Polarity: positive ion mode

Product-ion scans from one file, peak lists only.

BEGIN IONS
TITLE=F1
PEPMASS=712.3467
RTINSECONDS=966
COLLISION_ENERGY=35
692.095 100
692.346 79
691.845 79
666.833 46
692.596 41
667.084 37
666.583 31
699.337 22
703.591 22
687.841 22
END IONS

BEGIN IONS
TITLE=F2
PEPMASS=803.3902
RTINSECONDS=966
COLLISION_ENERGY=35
784.881 100
785.132 91
785.382 68
788.132 62
788.382 61
784.631 56
792.634 53
792.384 52
787.881 46
788.633 40
END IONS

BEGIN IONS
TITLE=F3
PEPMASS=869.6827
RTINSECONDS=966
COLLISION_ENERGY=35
852.301 100
741.269 93
853.288 90
612.226 38
835.276 37
274.092 31
373.135 30
756.646 26
834.290 21
603.190 21
END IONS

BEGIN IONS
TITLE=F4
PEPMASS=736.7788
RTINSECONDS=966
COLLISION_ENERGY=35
694.357 100
694.557 94
694.757 67
694.157 47
707.339 40
690.755 37
694.958 37
690.955 34
707.842 30
664.341 29
END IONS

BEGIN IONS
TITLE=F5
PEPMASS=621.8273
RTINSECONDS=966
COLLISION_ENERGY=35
599.151 100
599.318 92
599.485 71
588.647 69
598.984 56
588.815 50
588.981 42
599.653 36
588.481 35
559.795 30
END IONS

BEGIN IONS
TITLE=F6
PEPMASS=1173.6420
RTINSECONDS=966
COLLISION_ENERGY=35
1060.069 100
1051.064 88
1059.568 87
1007.548 84
1007.047 74
1050.563 70
1060.571 55
1051.564 52
1008.049 42
1016.554 42
END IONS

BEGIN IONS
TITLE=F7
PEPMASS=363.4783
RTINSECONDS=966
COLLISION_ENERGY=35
342.140 100
342.807 13
343.142 3
264.092 2
334.124 1
END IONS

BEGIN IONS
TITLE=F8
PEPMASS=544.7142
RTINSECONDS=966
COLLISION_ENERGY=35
486.176 100
486.674 51
394.169 33
495.180 26
480.194 20
487.174 13
495.681 12
394.670 12
480.695 9
526.704 7
END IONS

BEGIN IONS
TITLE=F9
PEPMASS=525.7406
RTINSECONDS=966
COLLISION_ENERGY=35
418.193 100
489.230 89
289.150 50
419.196 19
490.233 18
449.166 10
400.182 9
271.140 9
175.107 7
290.154 6
END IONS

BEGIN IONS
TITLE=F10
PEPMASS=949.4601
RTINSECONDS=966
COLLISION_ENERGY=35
928.462 100
928.795 75
928.128 69
894.780 60
895.113 43
894.446 43
929.129 40
922.459 37
922.792 29
895.449 25
END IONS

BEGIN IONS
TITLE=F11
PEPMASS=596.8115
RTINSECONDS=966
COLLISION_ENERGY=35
588.054 100
588.304 98
587.806 50
588.554 49
483.253 37
353.182 24
483.754 18
588.804 18
532.025 15
539.587 15
END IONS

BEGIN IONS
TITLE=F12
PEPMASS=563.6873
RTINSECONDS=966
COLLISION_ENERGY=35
554.682 100
555.182 50
514.153 25
499.166 13
555.682 13
545.677 13
514.654 11
505.147 10
546.174 9
490.160 9
END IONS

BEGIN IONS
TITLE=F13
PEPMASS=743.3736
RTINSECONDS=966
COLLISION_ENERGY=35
730.366 100
730.116 96
725.613 89
691.297 81
725.864 79
729.865 61
730.617 56
726.114 51
725.362 50
722.866 45
END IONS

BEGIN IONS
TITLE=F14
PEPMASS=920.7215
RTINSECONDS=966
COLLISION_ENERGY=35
867.945 100
867.694 94
868.195 66
867.445 46
868.445 40
863.443 35
863.192 35
819.914 33
820.416 28
863.693 24
END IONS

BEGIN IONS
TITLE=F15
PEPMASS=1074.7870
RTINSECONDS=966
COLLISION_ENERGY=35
1048.870 100
1049.203 85
1048.536 63
1002.757 56
1009.755 52
1049.537 51
1002.507 48
934.475 45
1009.505 44
934.724 44
END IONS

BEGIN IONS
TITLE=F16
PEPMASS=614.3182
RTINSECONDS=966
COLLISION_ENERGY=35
578.798 100
579.133 96
578.965 94
593.304 75
604.313 57
506.272 56
578.632 51
577.274 49
471.896 47
604.514 47
END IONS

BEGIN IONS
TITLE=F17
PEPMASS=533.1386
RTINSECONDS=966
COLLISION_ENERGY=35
515.123 100
201.087 98
173.092 70
513.703 53
504.841 39
513.557 35
513.845 34
338.179 31
504.985 30
504.699 29
END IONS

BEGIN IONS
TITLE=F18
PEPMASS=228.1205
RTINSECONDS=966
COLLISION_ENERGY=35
186.956 100
205.018 72
206.011 33
187.985 14
186.922 14
205.003 14
200.013 11
165.090 11
204.966 9
204.916 9
END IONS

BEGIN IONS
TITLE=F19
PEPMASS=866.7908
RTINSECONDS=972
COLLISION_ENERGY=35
837.108 100
763.432 98
813.429 87
836.774 79
763.934 77
813.095 75
837.443 69
609.297 63
813.763 61
804.098 45
END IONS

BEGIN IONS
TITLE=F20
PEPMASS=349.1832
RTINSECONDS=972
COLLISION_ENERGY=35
220.034 100
349.183 94
325.871 33
331.153 26
291.120 11
305.157 10
300.015 8
261.146 8
321.997 8
302.915 8
END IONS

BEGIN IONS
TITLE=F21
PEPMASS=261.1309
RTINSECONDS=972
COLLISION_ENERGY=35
237.908 100
219.898 28
243.100 25
233.106 18
255.919 15
238.945 8
217.105 8
243.210 8
233.165 5
220.011 4
END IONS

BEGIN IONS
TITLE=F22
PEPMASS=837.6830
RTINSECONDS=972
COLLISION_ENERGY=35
527.330 100
371.240 85
655.389 52
272.172 44
597.846 37
811.736 28
528.333 25
812.067 25
458.759 20
598.347 20
END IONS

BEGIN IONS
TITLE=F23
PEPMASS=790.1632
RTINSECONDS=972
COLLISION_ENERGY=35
736.884 100
737.135 84
736.634 67
737.386 45
732.381 28
732.632 21
737.636 21
742.914 21
732.131 17
743.415 16
END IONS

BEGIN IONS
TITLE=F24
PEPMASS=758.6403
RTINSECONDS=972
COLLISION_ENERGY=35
741.131 100
687.345 93
741.381 76
687.846 64
740.881 62
637.336 57
630.803 51
580.793 45
741.631 44
701.365 43
END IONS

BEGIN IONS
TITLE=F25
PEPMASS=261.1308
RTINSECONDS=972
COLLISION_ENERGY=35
237.908 100
219.898 30
243.101 13
255.919 11
243.210 11
219.990 6
233.165 5
233.106 5
243.150 4
243.137 4
END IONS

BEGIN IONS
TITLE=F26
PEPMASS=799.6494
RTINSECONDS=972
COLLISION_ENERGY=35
746.371 100
746.621 97
746.120 55
746.872 52
788.642 47
788.893 40
741.868 38
742.119 32
788.392 28
789.143 27
END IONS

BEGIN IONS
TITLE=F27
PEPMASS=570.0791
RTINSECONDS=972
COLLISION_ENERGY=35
353.182 100
559.670 70
559.870 58
563.071 54
559.470 49
560.072 42
197.128 42
521.854 39
476.551 38
522.054 34
END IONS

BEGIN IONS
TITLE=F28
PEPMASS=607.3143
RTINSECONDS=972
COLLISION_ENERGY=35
587.287 100
587.788 61
585.315 32
591.319 32
324.664 29
585.649 29
591.653 26
593.106 23
588.289 22
391.859 21
END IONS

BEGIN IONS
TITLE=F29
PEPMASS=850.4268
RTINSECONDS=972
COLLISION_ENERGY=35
829.428 100
829.094 76
795.745 74
795.411 61
829.762 53
691.297 51
796.079 43
823.425 23
830.094 23
765.886 21
END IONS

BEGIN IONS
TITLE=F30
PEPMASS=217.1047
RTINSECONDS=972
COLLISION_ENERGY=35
194.982 100
176.972 84
208.014 26
194.002 24
189.091 10
161.133 8
80.948 7
155.070 7
147.117 6
198.113 6
END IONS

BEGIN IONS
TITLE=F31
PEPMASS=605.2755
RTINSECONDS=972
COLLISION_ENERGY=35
605.275 100
503.243 10
283.112 7
239.086 7
309.128 6
561.311 5
565.282 4
287.146 3
265.102 3
587.265 2
END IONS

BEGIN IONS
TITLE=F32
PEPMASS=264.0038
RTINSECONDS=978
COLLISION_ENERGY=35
236.009 100
241.918 7
237.004 4
222.018 3
222.034 2
176.972 2
208.014 2
241.902 2
162.128 2
217.998 2
END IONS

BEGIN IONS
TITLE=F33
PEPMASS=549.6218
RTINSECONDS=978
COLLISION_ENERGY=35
324.664 100
482.219 94
353.181 76
391.860 51
540.780 50
540.614 50
540.447 40
482.719 38
325.166 33
509.100 31
END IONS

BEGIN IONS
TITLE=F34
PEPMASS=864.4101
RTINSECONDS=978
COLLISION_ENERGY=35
747.331 100
846.399 77
690.310 73
576.266 58
489.230 43
729.320 39
633.288 34
418.193 30
602.314 26
748.334 23
END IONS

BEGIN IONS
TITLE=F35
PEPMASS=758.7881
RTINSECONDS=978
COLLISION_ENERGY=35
704.958 100
704.758 93
719.166 76
718.966 72
705.158 71
719.365 56
704.558 48
705.358 39
718.766 32
719.566 30
END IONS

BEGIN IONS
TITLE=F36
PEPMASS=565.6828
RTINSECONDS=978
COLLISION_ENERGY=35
432.122 100
492.149 97
556.677 41
557.174 26
483.144 21
491.656 12
375.110 11
383.156 10
493.151 7
557.675 7
END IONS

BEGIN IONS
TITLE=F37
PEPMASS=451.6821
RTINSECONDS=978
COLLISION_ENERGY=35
402.148 100
394.169 50
394.670 20
403.149 8
345.135 7
395.171 4
393.143 4
316.124 1
434.164 1
END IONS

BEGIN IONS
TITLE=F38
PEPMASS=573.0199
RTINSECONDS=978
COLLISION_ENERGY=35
554.578 100
554.435 92
243.134 83
554.722 70
215.139 66
554.291 45
400.213 45
554.864 44
557.293 43
247.129 35
END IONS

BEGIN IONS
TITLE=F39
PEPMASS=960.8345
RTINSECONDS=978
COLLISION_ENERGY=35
864.472 100
864.982 60
873.791 59
874.125 45
773.750 40
873.457 39
864.793 37
864.125 35
773.416 33
865.482 29
END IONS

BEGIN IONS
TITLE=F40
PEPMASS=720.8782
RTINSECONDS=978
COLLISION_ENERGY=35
577.274 100
577.776 71
591.955 40
591.621 38
263.137 27
578.277 26
709.918 25
632.877 24
527.740 24
592.289 22
END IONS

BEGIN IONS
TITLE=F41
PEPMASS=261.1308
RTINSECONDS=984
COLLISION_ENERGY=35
237.908 100
243.100 32
219.898 30
243.210 16
255.919 13
233.165 8
219.990 7
233.106 7
243.137 6
234.094 6
END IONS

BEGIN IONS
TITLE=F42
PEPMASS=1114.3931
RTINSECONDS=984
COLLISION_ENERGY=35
732.245 100
617.217 53
847.271 25
967.325 20
892.294 17
733.248 16
1096.383 12
1097.371 11
470.150 9
585.175 9
END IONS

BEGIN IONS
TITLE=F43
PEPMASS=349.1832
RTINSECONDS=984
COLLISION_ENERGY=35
349.183 100
299.056 60
253.063 38
325.871 33
298.054 32
252.061 29
326.147 25
331.153 24
251.057 23
317.066 23
END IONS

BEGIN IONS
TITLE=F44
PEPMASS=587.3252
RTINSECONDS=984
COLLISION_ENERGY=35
578.568 100
578.818 79
578.320 67
550.299 65
550.049 58
571.571 51
505.607 47
571.321 44
550.549 38
579.068 37
END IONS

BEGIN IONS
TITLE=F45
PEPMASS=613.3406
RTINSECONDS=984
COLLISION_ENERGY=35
613.340 100
END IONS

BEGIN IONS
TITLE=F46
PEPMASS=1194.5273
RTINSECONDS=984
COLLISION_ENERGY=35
906.384 100
888.373 79
1176.517 60
759.330 57
777.341 51
1002.416 51
1077.448 45
1059.438 44
1020.427 41
688.293 38
END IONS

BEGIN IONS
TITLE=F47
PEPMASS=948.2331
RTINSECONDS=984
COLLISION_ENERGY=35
880.947 100
880.698 96
881.196 71
880.448 49
898.706 45
898.456 42
881.446 38
898.956 33
898.206 20
881.697 18
END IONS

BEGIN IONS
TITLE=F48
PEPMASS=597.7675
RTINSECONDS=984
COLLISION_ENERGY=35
489.230 100
418.193 50
289.150 26
446.151 22
490.233 19
575.209 17
588.761 9
419.196 8
400.182 7
428.141 7
END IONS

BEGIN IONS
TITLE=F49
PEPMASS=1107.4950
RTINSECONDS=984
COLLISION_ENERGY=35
819.352 100
1089.484 70
801.341 67
690.309 53
990.416 52
933.395 52
915.384 49
972.406 48
489.230 39
876.373 36
END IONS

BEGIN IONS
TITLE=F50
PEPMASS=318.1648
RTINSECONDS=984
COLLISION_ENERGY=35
155.070 100
261.133 54
294.908 44
276.955 43
295.141 38
299.891 38
295.905 38
301.120 35
294.929 32
295.051 32
END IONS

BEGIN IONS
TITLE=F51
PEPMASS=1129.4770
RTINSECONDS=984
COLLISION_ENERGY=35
771.365 100
1030.409 85
943.413 55
841.334 31
672.296 25
1031.411 23
772.368 19
1094.440 14
944.416 12
1111.467 11
END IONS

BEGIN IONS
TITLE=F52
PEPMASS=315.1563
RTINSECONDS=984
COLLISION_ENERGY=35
293.143 100
307.174 12
271.130 12
262.125 6
277.095 6
240.111 5
196.085 5
218.098 5
233.069 4
294.146 4
END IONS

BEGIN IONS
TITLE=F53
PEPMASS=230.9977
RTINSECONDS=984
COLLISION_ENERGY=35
205.018 100
208.007 25
230.998 10
206.022 7
215.014 7
206.999 4
202.019 3
187.008 3
207.014 3
203.003 2
END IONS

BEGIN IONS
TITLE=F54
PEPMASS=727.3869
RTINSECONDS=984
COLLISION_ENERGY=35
536.755 100
537.256 55
554.826 31
459.718 27
555.327 17
537.758 17
540.828 16
631.863 14
498.284 14
609.298 13
END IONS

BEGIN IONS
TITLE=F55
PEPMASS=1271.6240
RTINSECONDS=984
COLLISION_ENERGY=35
1174.926 100
1175.259 100
1175.592 60
1174.594 46
1175.926 29
1176.258 7
1120.907 7
1121.241 7
1121.911 3
1120.574 3
END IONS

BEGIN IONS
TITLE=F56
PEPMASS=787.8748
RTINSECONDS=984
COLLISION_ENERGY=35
645.308 100
746.356 57
646.311 24
627.298 16
747.359 15
728.345 10
588.250 10
716.309 8
459.209 6
449.187 6
END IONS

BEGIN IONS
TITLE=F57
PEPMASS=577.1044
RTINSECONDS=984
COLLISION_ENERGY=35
539.587 100
539.921 96
540.255 44
488.229 19
488.563 17
540.589 15
562.337 12
562.839 9
488.897 7
263.138 7
END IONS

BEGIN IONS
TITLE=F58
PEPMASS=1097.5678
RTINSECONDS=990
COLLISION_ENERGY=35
1068.554 100
1068.220 99
1074.223 97
1074.557 91
931.493 85
1054.888 80
1055.222 67
931.827 66
1068.887 66
1054.552 58
END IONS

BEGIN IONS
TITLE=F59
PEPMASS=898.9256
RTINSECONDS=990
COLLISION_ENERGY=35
873.166 100
872.915 97
873.416 67
872.665 46
873.667 35
840.655 25
840.904 18
868.662 18
841.154 18
868.913 17
END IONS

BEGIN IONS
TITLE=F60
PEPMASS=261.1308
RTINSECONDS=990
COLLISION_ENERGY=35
237.908 100
219.898 53
243.993 19
234.079 17
220.977 16
233.071 14
233.107 13
238.029 12
238.988 12
255.919 10
END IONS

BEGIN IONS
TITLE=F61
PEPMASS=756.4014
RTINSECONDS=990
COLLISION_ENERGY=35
690.030 100
511.287 91
689.696 79
690.364 61
440.250 42
696.368 41
714.378 36
493.277 32
684.026 30
422.239 27
END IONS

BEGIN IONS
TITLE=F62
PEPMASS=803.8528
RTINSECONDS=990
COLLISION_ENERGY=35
781.857 100
782.359 79
645.331 57
445.251 40
574.294 39
772.852 33
758.415 24
782.860 21
773.355 14
646.334 14
END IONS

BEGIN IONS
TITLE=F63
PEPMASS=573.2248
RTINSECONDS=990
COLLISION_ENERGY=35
523.690 100
524.191 44
480.192 35
555.706 21
480.694 14
533.711 13
394.168 10
524.693 10
430.658 9
556.207 9
END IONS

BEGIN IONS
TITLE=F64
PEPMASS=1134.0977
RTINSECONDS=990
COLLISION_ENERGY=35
1078.056 100
1077.555 96
1112.586 39
1078.557 38
1112.085 37
1069.049 18
1113.087 17
1069.549 16
1055.543 11
1068.552 11
END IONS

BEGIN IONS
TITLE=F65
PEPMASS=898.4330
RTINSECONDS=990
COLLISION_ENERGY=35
698.317 100
823.401 83
585.233 74
351.133 61
677.332 58
805.391 48
695.342 48
834.434 39
498.201 33
881.408 33
END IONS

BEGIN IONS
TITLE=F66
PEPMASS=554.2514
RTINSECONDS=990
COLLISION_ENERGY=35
489.230 100
418.193 54
289.150 29
506.188 28
490.233 19
419.195 9
359.119 9
507.190 6
400.182 5
271.139 5
END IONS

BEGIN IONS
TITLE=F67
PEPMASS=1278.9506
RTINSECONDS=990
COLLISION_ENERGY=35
1182.253 100
1182.586 92
1182.919 57
1181.920 48
1183.251 18
1128.567 4
1128.903 4
1190.924 3
1128.238 2
1252.945 2
END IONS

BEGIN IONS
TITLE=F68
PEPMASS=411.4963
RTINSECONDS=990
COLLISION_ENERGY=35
394.168 100
145.060 54
394.670 43
396.162 31
274.103 18
256.093 14
399.489 7
395.171 7
364.093 6
390.157 6
END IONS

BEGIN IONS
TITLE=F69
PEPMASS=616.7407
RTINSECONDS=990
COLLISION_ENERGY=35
567.206 100
567.707 50
480.192 15
558.201 14
568.208 11
607.735 9
558.702 7
480.694 7
430.658 7
472.669 5
END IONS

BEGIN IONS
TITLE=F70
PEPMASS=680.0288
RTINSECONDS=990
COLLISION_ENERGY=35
465.718 100
554.826 47
466.219 43
388.680 29
555.327 24
540.828 22
498.284 21
467.223 17
631.863 17
368.154 12
END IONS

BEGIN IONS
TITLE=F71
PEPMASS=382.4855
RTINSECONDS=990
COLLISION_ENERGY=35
187.071 100
159.076 76
141.065 53
365.320 35
247.242 29
364.093 25
263.138 17
370.807 15
163.148 13
124.039 11
END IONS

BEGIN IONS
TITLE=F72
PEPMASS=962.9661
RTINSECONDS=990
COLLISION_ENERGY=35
840.398 100
890.932 76
896.939 71
840.899 65
891.183 61
911.458 59
897.443 56
826.401 46
890.682 44
816.337 43
END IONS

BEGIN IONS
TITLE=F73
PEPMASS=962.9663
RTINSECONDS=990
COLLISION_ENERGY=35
840.398 100
840.899 85
891.184 85
890.933 79
896.940 75
897.442 73
911.458 67
826.401 52
816.338 51
890.683 44
END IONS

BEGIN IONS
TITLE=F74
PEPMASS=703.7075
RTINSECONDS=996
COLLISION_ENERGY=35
501.237 100
501.738 50
554.826 37
424.199 33
555.327 22
540.829 20
498.284 17
631.864 16
538.261 16
424.701 14
END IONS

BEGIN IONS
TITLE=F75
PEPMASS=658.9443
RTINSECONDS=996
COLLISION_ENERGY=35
630.804 100
587.288 87
631.305 67
587.789 50
631.806 26
324.666 23
624.660 21
624.995 21
588.290 20
641.336 16
END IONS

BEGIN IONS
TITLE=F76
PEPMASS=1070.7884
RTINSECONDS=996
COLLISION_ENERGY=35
1043.538 100
1043.872 88
1005.756 62
998.758 59
1043.204 58
1005.507 53
1044.206 52
998.508 52
1006.006 52
930.476 49
END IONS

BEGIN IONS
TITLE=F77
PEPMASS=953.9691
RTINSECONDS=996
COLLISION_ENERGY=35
881.696 100
881.447 97
881.946 67
881.197 48
882.196 33
840.933 28
841.183 26
841.433 17
840.683 14
882.446 12
END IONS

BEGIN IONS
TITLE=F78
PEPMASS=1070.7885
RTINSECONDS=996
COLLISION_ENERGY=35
1043.543 100
1043.875 86
1044.207 50
930.729 49
1043.210 47
930.481 46
998.762 37
930.978 35
998.513 30
999.011 28
END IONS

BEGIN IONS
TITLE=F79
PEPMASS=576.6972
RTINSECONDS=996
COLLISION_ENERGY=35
564.098 100
564.299 74
563.898 73
556.894 49
564.499 45
560.495 36
557.094 36
556.693 32
277.085 30
445.139 27
END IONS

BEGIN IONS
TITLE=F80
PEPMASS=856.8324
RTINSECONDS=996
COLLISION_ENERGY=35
577.275 100
577.776 70
527.741 25
578.277 25
263.138 22
782.905 18
528.242 15
783.156 15
792.342 13
814.611 13
END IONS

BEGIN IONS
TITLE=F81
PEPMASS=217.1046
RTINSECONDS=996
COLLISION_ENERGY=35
176.972 100
193.990 50
176.987 29
199.988 14
194.998 14
194.983 12
208.014 8
190.004 7
155.070 5
161.132 5
END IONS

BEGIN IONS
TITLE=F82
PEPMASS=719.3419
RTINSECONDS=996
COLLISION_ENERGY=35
698.734 100
698.534 97
698.935 79
217.082 55
699.134 49
677.718 34
672.724 34
695.133 32
672.925 30
677.518 28
END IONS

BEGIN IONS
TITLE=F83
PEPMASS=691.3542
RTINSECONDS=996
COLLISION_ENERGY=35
680.749 100
680.949 94
680.549 62
681.149 58
674.747 56
674.948 53
675.148 36
674.547 35
677.147 30
677.347 30
END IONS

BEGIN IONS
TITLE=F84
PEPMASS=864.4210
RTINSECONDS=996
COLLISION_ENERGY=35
822.200 100
822.400 87
822.000 83
596.247 69
440.673 67
818.598 59
822.599 49
818.795 48
596.749 47
818.397 45
END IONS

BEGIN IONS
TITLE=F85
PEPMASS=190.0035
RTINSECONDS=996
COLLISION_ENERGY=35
190.003 100
171.993 28
167.977 10
166.943 9
148.932 9
147.931 4
167.951 3
149.952 3
163.028 3
148.977 3
END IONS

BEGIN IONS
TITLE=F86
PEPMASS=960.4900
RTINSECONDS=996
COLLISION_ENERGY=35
691.298 100
905.812 99
939.495 81
906.145 74
905.477 61
939.828 57
778.331 47
939.160 45
802.433 45
930.985 44
END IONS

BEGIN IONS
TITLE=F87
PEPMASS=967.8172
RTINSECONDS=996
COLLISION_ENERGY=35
946.819 100
947.152 76
946.485 63
947.486 44
913.136 27
913.472 20
912.803 18
901.459 15
901.792 13
947.820 12
END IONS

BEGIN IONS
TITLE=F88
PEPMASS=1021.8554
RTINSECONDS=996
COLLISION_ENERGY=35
946.429 100
1007.548 54
960.012 51
983.847 50
1007.047 50
959.510 48
947.432 45
984.181 44
895.463 33
895.965 31
END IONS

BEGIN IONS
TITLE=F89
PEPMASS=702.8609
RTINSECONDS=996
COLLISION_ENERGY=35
691.297 100
694.105 63
687.112 61
693.854 56
277.085 56
687.363 55
689.602 53
481.160 52
686.861 44
678.039 42
END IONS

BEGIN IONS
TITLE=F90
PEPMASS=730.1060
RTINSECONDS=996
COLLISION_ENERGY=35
680.337 100
680.588 82
680.087 65
680.838 46
714.362 39
714.608 36
714.106 29
689.096 24
708.096 22
681.088 22
END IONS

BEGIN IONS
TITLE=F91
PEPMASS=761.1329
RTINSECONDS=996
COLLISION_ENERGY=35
747.876 100
748.126 85
743.373 71
691.296 70
743.623 65
740.373 63
740.624 63
748.377 62
747.625 51
740.875 49
END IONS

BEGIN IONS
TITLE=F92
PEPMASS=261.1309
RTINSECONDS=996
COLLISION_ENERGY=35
233.106 100
235.085 74
237.908 58
251.116 49
255.919 47
236.088 19
243.101 19
193.075 12
258.101 11
217.074 7
END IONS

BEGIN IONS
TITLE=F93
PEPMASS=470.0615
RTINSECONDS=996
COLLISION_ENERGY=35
434.842 100
435.042 60
438.444 43
438.243 31
457.459 28
435.243 26
457.258 25
457.659 11
435.443 11
440.440 9
END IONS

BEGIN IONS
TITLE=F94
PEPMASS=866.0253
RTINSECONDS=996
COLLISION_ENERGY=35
808.208 100
808.009 91
808.407 82
808.606 51
807.810 39
808.806 23
804.804 8
809.006 7
804.604 6
805.004 6
END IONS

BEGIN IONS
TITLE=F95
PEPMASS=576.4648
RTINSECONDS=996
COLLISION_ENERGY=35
564.457 100
564.623 92
564.790 60
564.290 59
564.957 36
559.455 35
559.622 32
559.790 21
559.288 20
567.458 14
END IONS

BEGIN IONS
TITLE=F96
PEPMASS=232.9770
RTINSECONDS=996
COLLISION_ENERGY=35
206.998 100
232.977 25
205.007 14
208.001 6
179.003 6
210.034 4
209.986 4
188.987 3
192.982 3
210.951 3
END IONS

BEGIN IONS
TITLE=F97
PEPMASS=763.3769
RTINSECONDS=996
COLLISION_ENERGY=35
705.558 100
705.359 93
705.758 70
705.159 47
705.958 38
672.948 33
673.148 31
673.348 20
672.747 18
706.158 15
END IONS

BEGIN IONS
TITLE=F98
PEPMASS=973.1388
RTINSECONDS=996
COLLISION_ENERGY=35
952.141 100
952.474 76
951.807 63
918.459 57
952.808 42
918.792 42
918.125 37
946.137 23
919.126 22
946.471 20
END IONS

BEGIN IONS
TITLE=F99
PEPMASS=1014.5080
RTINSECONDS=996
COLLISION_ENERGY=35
996.832 100
997.165 92
996.499 54
997.498 52
986.829 33
987.162 29
960.825 27
997.832 24
961.159 23
986.495 19
END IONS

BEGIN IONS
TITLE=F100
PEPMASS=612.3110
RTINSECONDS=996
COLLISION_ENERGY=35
577.275 100
577.776 67
578.276 26
539.587 23
539.922 21
488.230 21
488.564 14
464.214 12
540.256 11
263.139 10
END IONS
